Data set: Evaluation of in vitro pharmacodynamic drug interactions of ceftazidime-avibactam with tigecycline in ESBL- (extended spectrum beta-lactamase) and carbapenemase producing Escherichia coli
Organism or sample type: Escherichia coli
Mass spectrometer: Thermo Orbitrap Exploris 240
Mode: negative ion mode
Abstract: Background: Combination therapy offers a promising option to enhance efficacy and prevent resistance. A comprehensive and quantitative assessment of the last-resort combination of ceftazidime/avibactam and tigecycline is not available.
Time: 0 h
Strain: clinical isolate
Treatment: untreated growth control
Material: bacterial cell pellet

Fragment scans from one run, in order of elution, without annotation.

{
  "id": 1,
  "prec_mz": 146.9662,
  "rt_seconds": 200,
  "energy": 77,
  "data": [[45.9936,33],[61.9885,1000]]
}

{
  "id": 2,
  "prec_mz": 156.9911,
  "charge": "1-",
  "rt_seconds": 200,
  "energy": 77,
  "data": [[59.0139,1000],[65.0150,115],[112.9232,93],[130.0422,153]]
}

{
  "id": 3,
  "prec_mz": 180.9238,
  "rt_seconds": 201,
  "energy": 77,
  "data": [[59.0138,197],[83.0253,1000],[90.0996,161],[180.9246,293]]
}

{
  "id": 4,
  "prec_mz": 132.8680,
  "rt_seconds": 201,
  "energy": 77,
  "data": [[45.9787,24],[51.9638,21],[65.0147,68],[106.0409,21],[132.8681,1000]]
}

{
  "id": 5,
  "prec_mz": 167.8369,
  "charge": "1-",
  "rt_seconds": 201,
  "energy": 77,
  "data": [[62.2145,33],[123.3977,33],[132.8681,1000],[161.1719,39],[167.8376,88]]
}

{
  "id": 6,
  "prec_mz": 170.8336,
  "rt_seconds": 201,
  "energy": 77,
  "data": [[41.8610,509],[59.1666,528],[67.4872,575],[75.2065,510],[120.4250,525],[140.5692,538],[170.8334,1000]]
}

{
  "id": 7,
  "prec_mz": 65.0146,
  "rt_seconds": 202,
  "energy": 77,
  "data": [[64.0068,26],[65.0146,1000]]
}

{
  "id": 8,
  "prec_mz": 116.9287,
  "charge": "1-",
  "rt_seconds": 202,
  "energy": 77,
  "data": [[71.0504,70],[99.0688,48],[99.9259,354],[116.9287,1000]]
}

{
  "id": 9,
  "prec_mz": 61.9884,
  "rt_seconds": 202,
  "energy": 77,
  "data": [[45.9935,61],[61.9885,1000]]
}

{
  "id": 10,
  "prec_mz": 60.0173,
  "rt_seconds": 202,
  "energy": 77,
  "data": [[59.9855,11],[60.0173,1000]]
}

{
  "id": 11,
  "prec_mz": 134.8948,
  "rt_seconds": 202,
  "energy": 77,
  "data": [[74.9674,53],[99.9258,174],[127.1353,56],[134.8948,1000]]
}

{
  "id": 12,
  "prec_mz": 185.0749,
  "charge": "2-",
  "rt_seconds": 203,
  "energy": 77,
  "data": [[79.9575,1000],[106.9807,35],[163.0437,22],[185.0750,251],[247.1372,27],[261.1539,22]]
}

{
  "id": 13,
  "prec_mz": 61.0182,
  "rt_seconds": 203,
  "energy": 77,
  "data": [[61.0181,1000]]
}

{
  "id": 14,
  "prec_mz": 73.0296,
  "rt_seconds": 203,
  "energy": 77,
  "data": [[73.0296,1000]]
}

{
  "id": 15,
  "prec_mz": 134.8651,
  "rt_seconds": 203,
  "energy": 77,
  "data": [[99.9260,34],[134.8657,1000]]
}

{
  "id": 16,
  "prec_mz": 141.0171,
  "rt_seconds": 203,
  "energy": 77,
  "data": [[59.0139,1000]]
}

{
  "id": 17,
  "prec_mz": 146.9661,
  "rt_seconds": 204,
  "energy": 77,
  "data": [[45.9936,27],[61.9885,1000],[71.0503,46]]
}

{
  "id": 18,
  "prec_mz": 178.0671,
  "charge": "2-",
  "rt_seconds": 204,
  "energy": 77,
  "data": [[79.9575,1000],[88.4243,22],[97.3425,21],[99.8760,20],[106.9812,23],[163.0440,22],[178.0673,104],[247.1410,20]]
}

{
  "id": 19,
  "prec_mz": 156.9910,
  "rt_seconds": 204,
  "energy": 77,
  "data": [[59.0139,1000],[72.9346,117],[115.0299,203],[130.0412,774]]
}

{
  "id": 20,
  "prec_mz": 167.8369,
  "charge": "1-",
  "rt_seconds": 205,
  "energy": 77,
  "data": [[41.2257,37],[53.6872,36],[59.5948,40],[73.6330,38],[116.7932,37],[132.8680,1000],[165.3238,39],[167.8373,72]]
}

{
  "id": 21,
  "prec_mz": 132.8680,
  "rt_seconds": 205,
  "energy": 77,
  "data": [[65.0144,17],[95.9995,16],[116.9555,17],[132.8681,1000]]
}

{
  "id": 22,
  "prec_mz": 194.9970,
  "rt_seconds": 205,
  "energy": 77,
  "data": [[43.9374,79],[76.9701,77],[79.9576,196],[80.9654,1000],[99.9260,156],[106.0414,695],[132.8679,268],[176.8954,409],[194.9974,358]]
}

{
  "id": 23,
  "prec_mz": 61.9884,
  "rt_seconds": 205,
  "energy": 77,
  "data": [[45.9935,69],[61.9885,1000]]
}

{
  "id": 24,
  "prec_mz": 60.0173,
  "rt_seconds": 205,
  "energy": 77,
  "data": [[60.0173,1000]]
}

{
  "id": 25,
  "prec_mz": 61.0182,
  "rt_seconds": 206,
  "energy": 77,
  "data": [[61.0182,1000]]
}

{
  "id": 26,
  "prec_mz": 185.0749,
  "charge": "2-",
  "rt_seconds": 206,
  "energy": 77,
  "data": [[79.9575,1000],[106.9810,27],[185.0747,136],[191.0750,21],[219.1065,25],[233.1222,21]]
}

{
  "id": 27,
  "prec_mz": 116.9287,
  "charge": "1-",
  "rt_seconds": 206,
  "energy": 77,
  "data": [[71.0506,51],[81.0367,36],[99.9259,325],[116.9287,1000]]
}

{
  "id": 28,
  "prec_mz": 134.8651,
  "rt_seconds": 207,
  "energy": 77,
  "data": [[49.9384,16],[99.9260,36],[115.0833,20],[134.8656,1000]]
}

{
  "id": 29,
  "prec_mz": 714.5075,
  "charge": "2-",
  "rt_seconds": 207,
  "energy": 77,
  "data": [[164.1626,30],[172.2496,30],[253.2175,1000],[281.2487,536],[281.2848,46],[354.6258,26],[360.7485,30],[517.8871,24],[714.5173,30],[840.3621,28],[996.0986,34],[1399.5375,28]]
}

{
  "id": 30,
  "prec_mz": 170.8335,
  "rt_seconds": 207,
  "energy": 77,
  "data": [[48.9627,447],[76.1025,406],[170.8339,1000]]
}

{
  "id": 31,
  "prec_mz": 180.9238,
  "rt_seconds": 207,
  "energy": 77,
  "data": [[83.0251,1000],[91.9649,141],[96.8743,154],[180.9251,271]]
}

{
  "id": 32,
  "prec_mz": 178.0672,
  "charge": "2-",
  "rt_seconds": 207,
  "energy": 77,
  "data": [[79.9575,1000],[106.9812,56],[124.6351,21],[178.0671,211],[191.0757,22],[247.1402,22]]
}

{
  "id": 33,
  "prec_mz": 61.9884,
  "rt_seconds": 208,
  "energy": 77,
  "data": [[45.9935,60],[61.9885,1000]]
}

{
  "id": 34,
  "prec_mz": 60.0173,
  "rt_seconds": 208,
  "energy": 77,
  "data": [[59.9855,7],[60.0173,1000]]
}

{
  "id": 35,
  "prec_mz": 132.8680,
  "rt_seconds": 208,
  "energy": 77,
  "data": [[43.0037,16],[65.0144,35],[95.1229,14],[106.0410,16],[132.8681,1000]]
}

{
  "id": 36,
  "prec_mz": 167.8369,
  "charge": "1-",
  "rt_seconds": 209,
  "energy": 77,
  "data": [[81.0141,44],[132.8680,1000],[138.1211,53],[167.8375,136]]
}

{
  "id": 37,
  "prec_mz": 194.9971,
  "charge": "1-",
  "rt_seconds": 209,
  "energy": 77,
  "data": [[79.9576,108],[80.9653,1000],[99.9259,102],[132.8680,261],[137.0307,68],[176.8959,471],[194.9977,328]]
}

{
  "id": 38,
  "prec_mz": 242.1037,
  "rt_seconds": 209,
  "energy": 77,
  "data": [[56.8822,186],[97.4755,180],[97.5449,213],[97.7689,198],[110.6799,204],[153.7638,180],[198.1141,1000],[242.1037,576]]
}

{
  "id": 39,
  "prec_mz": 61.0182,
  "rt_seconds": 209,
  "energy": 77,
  "data": [[61.0182,1000]]
}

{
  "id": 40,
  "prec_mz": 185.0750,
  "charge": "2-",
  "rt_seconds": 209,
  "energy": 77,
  "data": [[79.9575,1000],[80.9655,28],[106.9811,30],[120.9970,22],[163.0439,21],[185.0748,153],[205.0913,26],[233.1216,25]]
}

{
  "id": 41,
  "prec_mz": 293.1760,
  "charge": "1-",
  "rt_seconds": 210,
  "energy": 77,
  "data": [[71.0140,57],[76.1060,32],[96.9607,45],[124.8735,23],[167.0119,24],[192.1162,67],[193.1600,23],[220.1472,527],[221.1549,1000],[236.1057,598],[274.8820,84],[293.1800,45]]
}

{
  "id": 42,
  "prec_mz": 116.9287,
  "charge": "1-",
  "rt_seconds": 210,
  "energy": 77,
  "data": [[59.0139,36],[71.0503,73],[99.9259,398],[116.9286,1000]]
}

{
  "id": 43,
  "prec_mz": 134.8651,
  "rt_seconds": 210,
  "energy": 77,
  "data": [[48.0652,17],[99.9261,50],[134.8656,1000]]
}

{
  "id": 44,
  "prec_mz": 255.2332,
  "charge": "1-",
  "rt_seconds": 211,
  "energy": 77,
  "data": [[248.6203,18],[255.2332,1000]]
}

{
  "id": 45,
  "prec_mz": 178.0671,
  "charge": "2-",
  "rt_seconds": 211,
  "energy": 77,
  "data": [[58.2478,22],[79.9575,1000],[80.9653,23],[106.9815,27],[149.0283,21],[163.0440,42],[178.0672,104],[191.0755,27],[205.0937,25],[219.1077,23],[335.1256,21]]
}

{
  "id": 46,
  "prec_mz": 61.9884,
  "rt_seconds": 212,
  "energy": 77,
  "data": [[45.9935,70],[61.9885,1000]]
}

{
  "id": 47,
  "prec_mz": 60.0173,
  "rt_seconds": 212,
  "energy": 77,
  "data": [[60.0173,1000]]
}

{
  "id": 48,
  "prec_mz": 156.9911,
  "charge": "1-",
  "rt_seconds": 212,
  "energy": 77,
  "data": [[59.0139,1000],[147.8089,128]]
}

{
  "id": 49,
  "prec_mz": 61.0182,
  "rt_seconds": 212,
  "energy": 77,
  "data": [[61.0182,1000]]
}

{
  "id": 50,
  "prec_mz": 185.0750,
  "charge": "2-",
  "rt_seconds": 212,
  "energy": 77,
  "data": [[79.9575,1000],[80.9659,20],[106.9813,43],[107.9880,21],[177.0605,25],[185.0755,119],[205.0911,29],[275.1698,21],[289.1839,23]]
}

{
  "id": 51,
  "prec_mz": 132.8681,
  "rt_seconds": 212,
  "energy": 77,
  "data": [[41.0146,23],[65.0146,99],[91.0304,26],[106.0414,50],[132.8681,1000]]
}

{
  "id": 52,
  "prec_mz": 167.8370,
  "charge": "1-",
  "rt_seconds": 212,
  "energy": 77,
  "data": [[76.7748,46],[110.1282,40],[129.5781,41],[132.8682,1000],[138.6834,44],[167.8382,79]]
}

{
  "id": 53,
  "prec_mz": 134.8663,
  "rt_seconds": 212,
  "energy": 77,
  "data": [[46.0924,18],[59.6944,18],[66.7145,23],[74.5677,21],[94.1760,19],[99.9259,42],[134.8657,1000]]
}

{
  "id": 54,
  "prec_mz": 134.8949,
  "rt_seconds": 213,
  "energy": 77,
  "data": [[53.0090,49],[99.9258,99],[105.0104,49],[134.8947,1000]]
}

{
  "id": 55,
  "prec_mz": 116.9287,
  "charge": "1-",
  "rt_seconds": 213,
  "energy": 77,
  "data": [[59.0139,36],[69.0945,29],[87.9687,43],[99.9260,329],[116.9287,1000]]
}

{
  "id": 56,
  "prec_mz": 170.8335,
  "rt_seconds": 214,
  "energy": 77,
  "data": [[54.0420,343],[65.0148,488],[79.9575,501],[84.0940,345],[170.8340,1000]]
}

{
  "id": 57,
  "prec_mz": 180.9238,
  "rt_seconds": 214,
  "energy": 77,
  "data": [[41.0146,182],[48.7753,171],[80.8058,164],[83.0251,1000],[180.9243,255]]
}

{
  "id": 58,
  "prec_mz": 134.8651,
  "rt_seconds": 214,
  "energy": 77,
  "data": [[93.0463,16],[94.9508,19],[99.9258,31],[134.8657,1000]]
}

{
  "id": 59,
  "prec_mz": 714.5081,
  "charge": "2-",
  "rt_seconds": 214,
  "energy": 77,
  "data": [[220.4362,29],[226.0419,31],[253.2173,1000],[271.0009,37],[281.2484,657],[281.2844,51]]
}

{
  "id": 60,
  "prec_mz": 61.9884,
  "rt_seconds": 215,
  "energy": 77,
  "data": [[45.9935,70],[61.9885,1000]]
}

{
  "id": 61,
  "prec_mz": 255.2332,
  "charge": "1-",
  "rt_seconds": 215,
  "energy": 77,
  "data": [[154.9656,19],[255.2333,1000]]
}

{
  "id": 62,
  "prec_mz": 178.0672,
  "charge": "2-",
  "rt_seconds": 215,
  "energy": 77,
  "data": [[59.8862,23],[62.9176,23],[69.3943,24],[79.8083,23],[79.9575,1000],[101.4414,20],[106.9808,41],[127.6769,22],[145.3259,23],[178.0678,133],[219.1050,25],[247.1380,25]]
}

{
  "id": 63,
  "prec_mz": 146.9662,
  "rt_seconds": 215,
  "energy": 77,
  "data": [[61.5171,27],[61.9885,1000],[72.6064,28],[76.3758,28],[84.6250,30],[100.2523,28],[120.0570,30]]
}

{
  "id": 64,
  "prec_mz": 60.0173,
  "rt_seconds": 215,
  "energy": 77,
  "data": [[60.0173,1000]]
}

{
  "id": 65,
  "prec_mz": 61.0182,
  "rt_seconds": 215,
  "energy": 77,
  "data": [[61.0182,1000]]
}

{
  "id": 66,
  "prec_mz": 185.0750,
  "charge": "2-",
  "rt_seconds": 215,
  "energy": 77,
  "data": [[52.4065,22],[77.8680,24],[79.9575,1000],[80.9657,28],[83.0253,24],[95.9527,22],[96.9603,289],[120.9962,31],[122.0035,23],[122.9766,27],[185.0750,166]]
}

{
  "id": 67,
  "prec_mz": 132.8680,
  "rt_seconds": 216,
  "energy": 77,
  "data": [[65.0146,50],[72.9455,17],[91.0305,20],[132.8681,1000]]
}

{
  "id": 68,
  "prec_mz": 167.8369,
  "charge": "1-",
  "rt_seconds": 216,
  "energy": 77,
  "data": [[48.0239,63],[132.8681,1000],[152.1332,51],[167.8366,154]]
}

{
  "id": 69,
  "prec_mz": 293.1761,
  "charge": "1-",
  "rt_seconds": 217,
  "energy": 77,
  "data": [[71.0142,66],[93.9904,23],[192.1164,65],[193.1607,44],[220.1472,498],[220.1749,24],[221.1550,1000],[221.1828,42],[236.1057,701],[274.8814,73],[293.1788,77]]
}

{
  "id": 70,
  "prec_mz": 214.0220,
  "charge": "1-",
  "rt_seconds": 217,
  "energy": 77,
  "data": [[164.0346,1000]]
}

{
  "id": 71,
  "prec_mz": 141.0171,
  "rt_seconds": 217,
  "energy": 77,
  "data": [[59.0139,1000]]
}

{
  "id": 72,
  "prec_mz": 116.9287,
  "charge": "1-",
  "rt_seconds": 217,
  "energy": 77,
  "data": [[41.0152,34],[63.9265,32],[71.0502,43],[90.0100,36],[99.9259,292],[116.9286,1000]]
}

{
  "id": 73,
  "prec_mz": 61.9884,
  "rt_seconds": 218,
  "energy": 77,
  "data": [[45.9935,74],[61.9885,1000]]
}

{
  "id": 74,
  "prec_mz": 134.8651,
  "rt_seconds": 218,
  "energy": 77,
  "data": [[46.3663,18],[47.2710,21],[56.4414,16],[66.6237,15],[93.7133,17],[99.9260,55],[134.8657,1000]]
}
